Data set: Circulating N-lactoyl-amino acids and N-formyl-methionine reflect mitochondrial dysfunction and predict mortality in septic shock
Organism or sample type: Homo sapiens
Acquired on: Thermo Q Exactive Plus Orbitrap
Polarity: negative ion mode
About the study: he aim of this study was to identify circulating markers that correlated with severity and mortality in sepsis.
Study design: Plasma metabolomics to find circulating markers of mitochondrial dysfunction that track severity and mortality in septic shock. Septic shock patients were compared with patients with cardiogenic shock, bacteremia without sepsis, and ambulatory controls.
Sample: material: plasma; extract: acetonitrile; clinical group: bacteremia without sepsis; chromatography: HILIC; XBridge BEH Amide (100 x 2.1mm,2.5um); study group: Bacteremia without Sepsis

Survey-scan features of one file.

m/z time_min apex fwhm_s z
412.985 2.04 1.5e5 5 -
410.987 2.04 1.3e5 6 -
125.036 2.04 1.2e5 17 -
474.934 2.04 1.0e5 6 -
80.915 2.04 8.5e4 7 -
163.896 2.04 8.3e4 7 -
351.020 2.04 7.9e4 5 -
503.271 2.04 7.7e4 17 -
108.054 2.04 7.1e4 20 -
576.230 2.04 5.1e4 38 -
293.008 2.04 5.0e4 5 -
159.103 2.06 9.7e5 24 1
581.218 2.06 5.5e5 8 1
537.192 2.06 5.3e5 8 1
544.298 2.06 3.6e5 19 -
495.163 2.06 3.2e5 7 -
493.166 2.06 2.8e5 8 -
588.324 2.06 1.7e5 19 -
169.850 2.06 1.5e5 17 -
669.271 2.06 1.3e5 11 -
885.550 2.06 1.2e5 9 -
459.245 2.06 1.0e5 15 -
233.043 2.06 9.8e4 20 -
451.137 2.06 8.8e4 6 -
449.139 2.06 7.8e4 6 -
353.018 2.06 7.1e4 6 -
165.894 2.06 7.0e4 9 -
138.875 2.06 6.1e4 18 -
136.878 2.06 5.8e4 18 -
369.156 2.06 5.4e4 27 -
713.296 2.06 5.2e4 8 -
331.130 2.06 5.1e4 11 -
264.921 2.06 3.9e4 12 -
605.339 2.08 8.3e5 19 1
625.244 2.08 3.1e5 9 1
375.605 2.08 1.9e5 13 -
380.000 2.08 1.3e5 8 -
671.269 2.08 1.3e5 11 1
378.002 2.08 1.3e5 9 -
377.603 2.08 1.3e5 12 -
